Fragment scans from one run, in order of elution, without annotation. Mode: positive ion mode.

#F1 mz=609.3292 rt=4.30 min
609.3304 : 100.0
484.2403 : 77.6
331.1541 : 36.1
485.2444 : 33.7
180.0840 : 23.0
303.1570 : 19.9
317.1393 : 18.5
315.0384 : 16.7
486.2589 : 14.9
305.1747 : 14.4
289.1411 : 8.8
271.1325 : 7.3
468.2563 : 7.2
343.1538 : 6.8
316.0415 : 6.3
607.3002 : 6.1
221.0717 : 5.3
293.1749 : 5.2
607.4108 : 5.1
126.0688 : 5.0
301.1416 : 5.0
168.0852 : 4.9
345.1664 : 4.8
607.2462 : 4.6
607.3664 : 4.6
361.1639 : 4.2
407.1177 : 4.1
332.1590 : 3.8
466.2393 : 3.8
245.0775 : 3.5
391.1585 : 3.5
571.3950 : 3.5
589.3008 : 3.5
286.1173 : 3.4
606.3425 : 3.4
166.0589 : 3.3

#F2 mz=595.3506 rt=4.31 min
595.3486 : 100.0
180.0827 : 72.7
470.2617 : 48.4
345.1725 : 44.0
303.1587 : 40.1
305.1764 : 20.4
471.2643 : 16.8
346.1740 : 11.0
166.0659 : 10.6
304.1638 : 10.0
181.0864 : 9.7
285.1445 : 7.6
179.0986 : 7.2
344.1638 : 3.8
126.0676 : 3.5

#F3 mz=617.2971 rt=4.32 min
599.2861 : 100.0
617.2908 : 86.9
180.0828 : 63.9
600.2889 : 47.7
311.1264 : 46.0
271.1316 : 34.7
540.0057 : 33.8
269.9254 : 32.0
436.2213 : 29.4
475.9935 : 28.3
146.0379 : 28.1
430.2130 : 27.4
227.9100 : 26.7
413.9741 : 25.0
558.0122 : 25.0
393.9642 : 24.8
287.9346 : 24.0
289.9312 : 24.0
265.1188 : 23.1
477.9789 : 22.5
245.9229 : 21.4
601.3008 : 21.2
424.2197 : 20.3
267.9250 : 20.0
285.1487 : 18.2
289.1434 : 18.0
313.1447 : 17.5
299.1270 : 17.4
194.0641 : 17.3
351.9495 : 16.5
120.0541 : 16.3
312.1330 : 16.3
615.3078 : 15.2
201.0840 : 14.9
225.9143 : 14.2
329.9467 : 14.2

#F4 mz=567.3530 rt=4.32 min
180.0829 : 100.0
305.1767 : 22.2
567.3536 : 21.5
181.0872 : 10.6
565.3777 : 6.6
306.1794 : 5.6
564.3571 : 5.0
277.1463 : 4.4
162.0686 : 4.3

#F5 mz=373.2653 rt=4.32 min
355.2551 : 100.0
373.2647 : 92.1
356.2585 : 33.8
199.1282 : 16.3
337.2422 : 15.2
79.0239 : 13.3
147.0945 : 13.3
133.0781 : 13.2
175.1297 : 12.6
310.1379 : 12.3
171.0956 : 11.4
187.1280 : 11.2
225.1478 : 10.4
239.1617 : 9.7
120.0545 : 9.6
161.1100 : 9.1
355.1927 : 9.1
93.0417 : 8.9
303.2197 : 8.9
305.1698 : 8.6
229.1407 : 8.4
241.1830 : 8.4
333.0662 : 8.0
94.0482 : 7.9
95.0566 : 7.9
181.0861 : 7.9
309.1450 : 7.9
225.1033 : 7.8
329.2746 : 7.5
148.0986 : 7.1
233.0651 : 7.1
157.0854 : 6.9
230.1539 : 6.9
300.2449 : 6.9
319.2282 : 6.8
320.1562 : 6.8

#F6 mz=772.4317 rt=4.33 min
772.4338 : 100.0
180.0824 : 30.2
647.3443 : 26.5
357.1780 : 14.6
648.3500 : 10.3
359.1543 : 9.1
484.2450 : 8.2
86.0689 : 7.9
358.1777 : 7.8
303.1562 : 7.1
305.1781 : 5.3
257.1115 : 5.1
178.0396 : 4.4
197.0911 : 4.4
649.3524 : 4.3
126.0655 : 4.0
354.1322 : 3.9
770.4143 : 3.8
235.0945 : 3.7
522.2573 : 3.6
485.2413 : 3.3
295.1331 : 3.2
480.2031 : 3.0
482.2660 : 2.9
575.2988 : 2.9
460.2220 : 2.8
414.1562 : 2.8
478.2215 : 2.8
485.2770 : 2.8
229.1072 : 2.8
293.1484 : 2.8
206.0681 : 2.7
315.1594 : 2.7
635.2166 : 2.7
216.1276 : 2.7
347.1758 : 2.7

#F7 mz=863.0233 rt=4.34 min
674.3846 : 100.0
180.0819 : 51.1
245.1146 : 45.7
863.0217 : 41.6
595.3542 : 38.5
442.2058 : 36.7
217.1164 : 36.6
818.4935 : 35.3
203.1232 : 35.1
187.1234 : 34.7
344.1884 : 31.8
472.2505 : 31.5
675.3975 : 31.1
819.4962 : 28.9
215.1231 : 27.6
242.1328 : 27.6
818.9988 : 25.6
370.1974 : 25.0
585.3514 : 23.3
762.4533 : 22.4
228.1201 : 22.1
197.1094 : 21.1
328.2173 : 18.8
310.2003 : 17.9
355.2231 : 17.1
86.0659 : 16.9
596.3453 : 16.6
400.3495 : 16.5
225.1098 : 16.2
569.3602 : 16.2
331.1845 : 16.0
698.4366 : 15.5
345.1683 : 14.8
470.2570 : 14.3
305.1729 : 13.3
825.4903 : 13.3

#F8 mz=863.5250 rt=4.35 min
674.3918 : 100.0
595.3487 : 70.8
442.2043 : 64.7
675.3917 : 50.9
819.0073 : 50.5
818.4999 : 48.8
863.5172 : 44.8
331.1899 : 43.6
217.1166 : 38.0
596.3549 : 31.6
180.0826 : 31.5
242.1333 : 30.3
187.1251 : 29.1
203.1211 : 29.1
245.1127 : 29.1
215.1217 : 28.2
819.5029 : 27.5
472.2518 : 23.6
345.1736 : 23.4
197.1099 : 21.7
762.4587 : 21.1
305.1707 : 20.6
761.9584 : 19.9
787.4844 : 19.9
697.4260 : 19.5
585.3408 : 18.6
820.0033 : 17.5
214.1371 : 15.6
698.4283 : 15.2
353.1720 : 14.7
313.1765 : 14.6
456.2747 : 14.6
676.3981 : 13.7
325.1857 : 13.5
206.0617 : 13.4
438.2678 : 13.1

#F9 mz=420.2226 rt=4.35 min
295.1326 : 100.0
130.0411 : 26.4
166.0655 : 23.0
291.1583 : 20.5
296.1359 : 19.3
180.0819 : 10.0
280.1082 : 8.7
235.1057 : 6.6
303.1597 : 5.7

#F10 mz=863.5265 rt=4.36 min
595.3492 : 100.0
674.3876 : 73.3
818.4932 : 42.1
863.5273 : 36.3
818.9967 : 35.7
596.3471 : 31.5
180.0820 : 31.4
345.1710 : 30.7
331.1863 : 29.2
472.2539 : 25.3
819.5063 : 24.9
675.3963 : 24.6
187.1257 : 21.8
215.1227 : 21.1
217.1175 : 20.9
245.1112 : 20.8
470.2636 : 20.1
762.4529 : 19.7
242.1351 : 19.7
697.4262 : 17.8
762.9547 : 17.7
761.9554 : 17.4
573.2450 : 16.5
328.2129 : 16.4
197.1114 : 16.3
698.4265 : 16.1
585.3428 : 15.4
214.1410 : 14.9
370.1951 : 14.7
203.1210 : 12.5
442.2070 : 11.7
788.4774 : 11.6
825.4775 : 11.2
313.1724 : 10.8
101.0420 : 10.7
471.2684 : 10.5

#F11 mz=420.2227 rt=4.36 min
295.1328 : 100.0
166.0650 : 33.8
296.1362 : 21.3
130.0417 : 21.2
291.1587 : 19.4
235.1068 : 10.2
180.0814 : 9.4
303.1581 : 5.8
236.1158 : 5.1
222.0990 : 4.5
280.1069 : 4.5

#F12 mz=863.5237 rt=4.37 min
595.3470 : 100.0
674.3893 : 59.2
596.3519 : 37.1
819.0004 : 29.9
331.1868 : 26.0
345.1713 : 25.1
675.3862 : 25.1
470.2617 : 23.7
761.9570 : 22.8
818.5012 : 21.9
217.1157 : 21.2
863.5212 : 20.9
187.1259 : 18.5
245.1166 : 18.3
472.2526 : 16.3
762.4614 : 16.1
573.2350 : 15.7
215.1234 : 14.3
180.0850 : 13.8
442.2050 : 13.8
203.1223 : 13.2
819.5070 : 13.1
86.0664 : 11.7
448.1505 : 11.2
257.1096 : 10.1
353.1704 : 9.7
597.3537 : 9.6
293.1768 : 9.6
197.1109 : 9.2
825.4896 : 9.2
328.2163 : 9.0
214.1362 : 9.0
676.3901 : 8.8
456.2758 : 8.2
471.2680 : 7.7
370.1980 : 7.6

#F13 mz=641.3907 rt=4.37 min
349.2044 : 100.0
224.1127 : 50.0
206.0999 : 45.0
164.0856 : 32.6
180.0824 : 25.6
350.2085 : 23.4
207.1060 : 12.9
166.0661 : 10.3
225.1159 : 7.7
289.1786 : 6.2
303.1578 : 5.0

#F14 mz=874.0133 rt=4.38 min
180.0831 : 100.0
874.0167 : 81.2
217.1149 : 27.4
215.1208 : 25.9
295.1309 : 24.9
263.1241 : 20.6
187.1256 : 19.3
249.1520 : 19.3
580.2700 : 19.3
353.1752 : 19.0
400.3520 : 19.0
389.2157 : 18.8
511.2486 : 18.3
864.5217 : 18.0
871.3679 : 18.0
194.0995 : 17.8
213.0665 : 17.8
293.1737 : 17.8
424.2239 : 17.3
282.1243 : 17.0
331.1792 : 17.0
413.2455 : 17.0
596.3481 : 17.0
247.0824 : 16.7
870.1000 : 16.7
456.1671 : 16.5
829.9836 : 16.5
188.1344 : 16.2
585.3167 : 16.0
872.4933 : 16.0
283.0891 : 15.7
549.3470 : 15.7
871.4296 : 15.7
240.0812 : 15.5
181.0849 : 15.2
430.2695 : 15.2

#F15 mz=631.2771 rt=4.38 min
285.1476 : 100.0
462.1990 : 76.0
631.2781 : 67.9
444.1872 : 53.7
180.0828 : 47.5
297.1122 : 35.9
613.2665 : 23.8
463.2077 : 22.0
587.2944 : 20.8
445.1884 : 20.4
347.1519 : 18.9
335.1487 : 17.1
311.1289 : 16.9
480.2074 : 16.0
429.1615 : 14.0
181.0850 : 13.2
416.1916 : 12.5
617.3344 : 10.7
166.0638 : 10.3
335.1893 : 9.5
588.2996 : 9.5
286.1496 : 9.2
336.1927 : 8.6
192.0829 : 8.5
498.2193 : 8.1
629.3185 : 8.0
345.1399 : 8.0
210.0967 : 7.3
336.1617 : 6.9
329.1451 : 6.8
386.1442 : 6.6
253.1201 : 6.6
315.1614 : 6.6
211.1010 : 6.3
614.2717 : 6.3
293.1728 : 6.2

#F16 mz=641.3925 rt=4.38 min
349.2035 : 100.0
206.1008 : 51.7
224.1113 : 41.8
180.0824 : 40.1
164.0848 : 33.6
350.2102 : 24.1
166.0666 : 12.7
225.1133 : 6.0
303.1588 : 4.3
194.0999 : 4.1

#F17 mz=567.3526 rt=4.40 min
180.0822 : 100.0
305.1739 : 19.2
567.3561 : 12.9
490.3505 : 8.0
181.0851 : 7.3
565.3220 : 4.1

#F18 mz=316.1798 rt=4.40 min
316.1819 : 100.0
123.0190 : 32.1
160.0193 : 23.3
167.0971 : 19.4
237.0870 : 17.2
296.2168 : 15.5
135.0915 : 14.3
177.0704 : 14.1
197.1126 : 13.9
237.1391 : 13.3
81.0378 : 13.1
166.0618 : 12.9
194.0740 : 12.9
270.0827 : 12.1
227.1290 : 11.9
137.0708 : 11.5
271.1679 : 11.5
298.1021 : 11.4
279.2144 : 11.2
314.2676 : 11.0
145.0404 : 10.8
206.0367 : 10.8
261.2183 : 10.8
154.0717 : 10.6
256.0569 : 10.4
297.1349 : 10.2
205.0669 : 10.0
299.1246 : 10.0
291.0828 : 9.6
147.0513 : 9.4
214.1644 : 9.4
238.0678 : 9.4
257.0701 : 9.4
84.9303 : 9.2
266.1322 : 9.0
223.1098 : 8.8

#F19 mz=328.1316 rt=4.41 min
328.1330 : 100.0
298.1203 : 50.4
268.1060 : 32.1
238.0935 : 15.9
275.1157 : 12.6
208.0809 : 11.5
209.0874 : 11.0
207.0727 : 7.4
232.0949 : 6.2
135.0945 : 5.1
245.0998 : 4.8
291.1829 : 4.7
275.1885 : 4.4
194.0712 : 3.8
293.1930 : 3.8
326.2198 : 3.7
223.1678 : 3.7
299.1199 : 3.4
245.1742 : 3.2
147.0939 : 3.1
200.0634 : 3.1
233.0802 : 2.9
202.1140 : 2.9
180.0228 : 2.7
257.1355 : 2.7
155.0289 : 2.6
168.0736 : 2.6
276.2069 : 2.6
307.9962 : 2.6
89.0294 : 2.6
220.0839 : 2.6
319.1295 : 2.6
205.1762 : 2.5
112.0481 : 2.5
191.1038 : 2.5
292.0882 : 2.5

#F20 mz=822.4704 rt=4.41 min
180.0816 : 100.0
530.2819 : 40.0
512.2762 : 34.8
513.2790 : 27.1
181.0874 : 23.0
405.1905 : 17.7
305.1778 : 17.4
531.2803 : 17.4
805.4605 : 14.8
238.0904 : 14.5
804.4525 : 14.2
387.1821 : 13.8
239.0986 : 12.2
819.4838 : 11.5
820.4174 : 11.2
595.3490 : 10.7
306.1801 : 10.5
422.2424 : 10.1
786.4526 : 9.6
226.0917 : 8.8
293.1725 : 8.4
528.2396 : 7.6
494.2590 : 7.5
404.1285 : 7.4
385.1937 : 7.1
529.2960 : 7.1
227.0892 : 6.9
820.5117 : 6.9
129.0790 : 6.8
208.0789 : 6.6
819.3889 : 6.6
348.1505 : 6.5
500.2763 : 6.3
804.3919 : 6.1
134.0721 : 6.0
535.2479 : 6.0

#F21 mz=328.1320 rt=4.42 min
328.1317 : 100.0
298.1187 : 38.1
268.1079 : 22.2
238.0940 : 7.0
208.0827 : 5.6
245.1030 : 4.2
201.0728 : 3.0
209.0886 : 2.5
215.0909 : 2.1
275.1142 : 2.0
239.1001 : 2.0
194.0634 : 1.9
193.0562 : 1.9
202.0800 : 1.9
207.0719 : 1.8
299.1219 : 1.8

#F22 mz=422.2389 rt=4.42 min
130.0407 : 100.0
293.1754 : 45.6
180.0821 : 30.3
168.0816 : 25.8
131.0442 : 10.8
294.1780 : 9.8
385.3056 : 7.3
181.0868 : 4.9
305.1730 : 4.3

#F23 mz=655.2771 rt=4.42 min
655.2782 : 100.0
596.2632 : 12.6
523.2321 : 7.9
537.2454 : 7.0
180.0810 : 6.0
609.3306 : 4.3
477.2247 : 3.7
581.2442 : 3.4
538.2479 : 3.3
464.2116 : 3.2
653.3710 : 3.1
653.2533 : 3.1
478.2250 : 2.8
524.2424 : 2.8
168.0800 : 2.7
595.2574 : 2.5
522.2171 : 2.5
492.2493 : 2.0
303.1403 : 1.9
305.1784 : 1.9
476.2103 : 1.9
552.2596 : 1.8
126.0693 : 1.7
345.1711 : 1.7
598.2690 : 1.7
86.0683 : 1.6
197.0798 : 1.5
653.4390 : 1.5
536.2285 : 1.5
479.2339 : 1.5
341.1152 : 1.4
597.2635 : 1.4
517.1948 : 1.4
291.1627 : 1.3
550.2587 : 1.3
591.2630 : 1.3

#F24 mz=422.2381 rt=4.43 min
130.0410 : 100.0
293.1747 : 69.1
180.0825 : 25.8
385.3040 : 20.4
168.0809 : 20.2
294.1774 : 10.2
131.0439 : 10.1
305.1746 : 7.1
403.3150 : 6.9
386.3083 : 6.0

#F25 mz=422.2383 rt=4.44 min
130.0410 : 100.0
293.1746 : 64.2
385.3032 : 26.0
180.0829 : 23.0
168.0819 : 19.1
294.1789 : 13.0
131.0440 : 10.5
403.3152 : 9.7
305.1750 : 8.7
386.3094 : 7.6
367.2919 : 4.4

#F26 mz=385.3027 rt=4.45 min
385.3029 : 100.0
95.0580 : 20.2
180.0823 : 18.1
367.2908 : 15.3
109.0735 : 14.5
117.0444 : 13.5
213.1481 : 12.0
199.1323 : 11.8
157.0791 : 10.1
159.0980 : 10.1
121.0788 : 10.0
383.2909 : 9.8
349.2836 : 9.7
114.0399 : 8.6
253.1805 : 8.3
367.2397 : 8.0
81.0396 : 7.7
83.0552 : 7.7
349.2027 : 7.7
97.0382 : 7.1
350.2931 : 7.1
191.0906 : 7.0
179.0880 : 6.9
173.1105 : 6.8
251.1688 : 6.8
161.1082 : 6.6
254.1836 : 6.6
147.0965 : 6.2
175.1326 : 6.2
143.0652 : 6.1
197.1107 : 6.0
317.2074 : 6.0
145.0800 : 5.9
367.1910 : 5.9
163.0936 : 5.8
177.1060 : 5.8

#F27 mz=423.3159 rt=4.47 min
405.3052 : 100.0
423.3159 : 71.0
406.3078 : 26.0
387.2941 : 21.1
299.1291 : 20.6
131.0937 : 18.4
257.1784 : 16.9
114.0652 : 15.1
157.0781 : 12.1
388.2947 : 7.0
115.0599 : 6.5
300.1330 : 5.7
229.1811 : 5.4
247.1914 : 4.9
239.1002 : 4.6
346.2679 : 4.5
130.0398 : 4.3
159.0947 : 4.2
132.0985 : 4.1
385.3004 : 4.0

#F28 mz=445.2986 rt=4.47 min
445.2993 : 100.0
411.2854 : 11.4
429.2936 : 8.2
185.1115 : 2.5
169.0820 : 2.4
157.0810 : 2.4
153.0771 : 2.3
383.2866 : 2.3
365.2794 : 2.2
145.0798 : 2.0
425.2830 : 2.0
251.1647 : 1.7
389.2620 : 1.6
329.2023 : 1.5
180.0808 : 1.5
443.2351 : 1.5
427.2834 : 1.5
412.2892 : 1.4
225.1492 : 1.4
393.2740 : 1.4
311.1800 : 1.4
99.0500 : 1.3
430.3029 : 1.3
407.2717 : 1.2
168.0823 : 1.1
201.1440 : 1.1
303.1813 : 1.1
119.0584 : 1.0
177.1455 : 1.0
183.0951 : 1.0
171.0959 : 1.0
153.1009 : 1.0
123.0907 : 0.9
165.0488 : 0.9
165.0732 : 0.9
143.0651 : 0.9

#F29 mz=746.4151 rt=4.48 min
180.0825 : 100.0
454.2305 : 68.8
329.1389 : 56.8
456.2444 : 43.6
303.1596 : 42.4
331.1547 : 35.7
330.1454 : 34.3
455.2367 : 21.3
305.1771 : 19.9
746.4182 : 14.1
453.2420 : 13.2
457.2437 : 12.0
181.0857 : 10.7
304.1587 : 9.2
271.2315 : 7.9
621.3395 : 7.8
257.1129 : 7.7
197.0896 : 5.9
152.0473 : 5.5
328.1576 : 5.2
445.2982 : 5.0
458.2419 : 4.9
150.0342 : 4.6
190.0641 : 4.0

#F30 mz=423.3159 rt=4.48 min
405.3057 : 100.0
423.3166 : 89.1
299.1287 : 69.0
406.3084 : 29.8
257.1763 : 26.1
131.0946 : 25.0
114.0656 : 23.9
387.2948 : 22.1
157.0779 : 15.2
239.1016 : 14.2
229.1811 : 11.4
300.1316 : 10.9
421.2528 : 8.1
180.0814 : 7.5
403.3131 : 6.8
301.1423 : 6.2
115.0614 : 6.2
247.1940 : 5.6
281.1172 : 5.5
293.1726 : 5.5
258.1834 : 5.2
254.1254 : 4.7
385.2993 : 4.7
283.2337 : 4.3
253.1169 : 4.2
116.0627 : 4.0
137.0723 : 4.0

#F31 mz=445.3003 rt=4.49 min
445.2995 : 100.0
411.2840 : 17.0
429.2955 : 7.5
412.2854 : 6.5
180.0861 : 5.2
365.2802 : 4.8
322.1243 : 4.7
119.0593 : 4.1
157.0790 : 4.0
329.2062 : 3.6
383.2881 : 3.6
147.0962 : 3.5
223.1352 : 3.5
181.0798 : 3.4
283.1909 : 3.3
95.0566 : 3.2
145.0769 : 3.2
169.0824 : 3.1
443.2177 : 2.8
217.1437 : 2.8
407.2791 : 2.6
425.2912 : 2.6
173.1119 : 2.5
253.1800 : 2.5
195.0966 : 2.4
430.2989 : 2.4
408.2738 : 2.3
177.1041 : 2.3
227.1646 : 2.3
93.0401 : 2.2
293.1705 : 2.2
239.1591 : 2.1
407.1915 : 2.1
161.1107 : 2.0
226.1469 : 2.0
131.0623 : 2.0

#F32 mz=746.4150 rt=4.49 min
180.0824 : 100.0
456.2444 : 52.2
454.2305 : 50.4
329.1399 : 40.8
330.1476 : 38.5
303.1580 : 27.6
331.1561 : 27.6
305.1731 : 13.8
181.0856 : 13.8
457.2484 : 12.6
455.2382 : 9.4
746.4129 : 8.2
163.0654 : 7.6
453.2439 : 7.3
304.1624 : 7.3
617.3273 : 7.1
458.2531 : 6.2
332.1632 : 5.6
621.3312 : 5.5
126.0692 : 4.9

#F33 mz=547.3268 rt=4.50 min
547.3265 : 100.0
422.2381 : 62.0
255.1362 : 36.5
423.2408 : 17.4
545.3399 : 10.8
300.1738 : 4.8
299.1647 : 4.7
334.1817 : 4.6
256.1377 : 4.0
424.2471 : 3.7
180.0835 : 3.5
257.1485 : 2.9
362.2106 : 2.9
348.1949 : 2.8
211.1057 : 2.7

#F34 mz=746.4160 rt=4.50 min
180.0823 : 100.0
454.2288 : 37.4
456.2459 : 30.2
329.1411 : 26.4
303.1610 : 24.9
331.1540 : 20.2
330.1459 : 18.6
305.1773 : 14.1
181.0860 : 11.3
746.4169 : 9.9
455.2312 : 8.8
166.0655 : 7.8
458.2552 : 7.6
621.3304 : 7.1
121.0610 : 4.9
304.1617 : 4.7
457.2486 : 4.5

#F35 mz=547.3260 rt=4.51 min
547.3275 : 100.0
422.2393 : 52.2
255.1348 : 31.3
423.2426 : 14.2
545.3407 : 7.9
256.1397 : 4.3
348.1992 : 4.0
271.1320 : 3.5
334.1826 : 3.2
362.2113 : 3.2
320.1610 : 2.7
424.2466 : 2.6
226.1304 : 2.5
319.1550 : 2.4

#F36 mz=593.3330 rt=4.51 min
299.1633 : 100.0
180.0822 : 97.8
347.1526 : 69.0
345.1704 : 51.8
300.1695 : 48.0
470.2622 : 46.3
259.1664 : 32.7
424.2538 : 25.5
468.2456 : 25.2
136.0879 : 24.5
593.3315 : 17.3
348.1531 : 14.0
469.2521 : 11.3
471.2641 : 10.3
346.1749 : 10.0
168.0453 : 9.1
225.1240 : 9.0
303.1603 : 8.9
240.1479 : 8.4
285.1459 : 8.3
181.0842 : 7.9
591.3138 : 7.6
425.2587 : 7.5
166.0652 : 7.0
241.1511 : 6.6
260.1714 : 6.6
305.1740 : 6.2
301.1743 : 5.3
239.1397 : 5.2
343.1572 : 5.0
124.0506 : 4.6
126.0653 : 4.0

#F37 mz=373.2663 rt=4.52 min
355.2546 : 100.0
373.2659 : 45.4
356.2568 : 25.3
213.1486 : 8.3
337.2432 : 7.8
239.1639 : 7.5
199.1305 : 7.1
245.1378 : 5.7
185.1129 : 5.4
119.0599 : 4.6
145.0772 : 4.4
273.1744 : 4.2
357.2616 : 4.1

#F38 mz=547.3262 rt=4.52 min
547.3265 : 100.0
422.2372 : 76.3
255.1353 : 40.6
423.2392 : 24.7
256.1381 : 6.7
545.3282 : 5.8
362.2128 : 5.1
180.0824 : 4.6
424.2436 : 3.8
271.1310 : 3.1

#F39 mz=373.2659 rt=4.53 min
355.2547 : 100.0
373.2665 : 53.4
356.2597 : 25.1
239.1636 : 8.1
159.0964 : 7.9
337.2452 : 7.3
245.1401 : 5.7
213.1488 : 5.1
199.1321 : 5.0
145.0783 : 4.3
254.1895 : 4.3

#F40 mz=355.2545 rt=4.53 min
355.2537 : 100.0
159.0964 : 10.2
213.1462 : 6.1
199.1304 : 6.0
119.0605 : 5.8
245.1386 : 5.4
259.1596 : 5.2
239.1654 : 5.0
131.0611 : 4.7
247.1509 : 4.6
145.0773 : 4.6
147.0933 : 3.9
254.1876 : 3.6
157.0790 : 3.3
187.1271 : 3.2
107.0579 : 3.1
173.1118 : 3.0
261.1700 : 3.0
93.0413 : 2.9
161.1126 : 2.9
105.0434 : 2.8
211.1307 : 2.8
185.1134 : 2.6
235.1508 : 2.6
201.1481 : 2.6
353.2190 : 2.5
227.1660 : 2.4
149.1112 : 2.4
121.0771 : 2.3
95.0557 : 2.2
133.0772 : 2.2
337.2466 : 2.2
195.1212 : 2.1
303.2171 : 2.0
135.0941 : 1.9
167.0867 : 1.9

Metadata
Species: Homo sapiens
Mass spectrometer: maXis
Sample: treatment: storage in 95% ethanol; material: feces on swab
Study: 20200205 FecalKit LCMS Evaluation
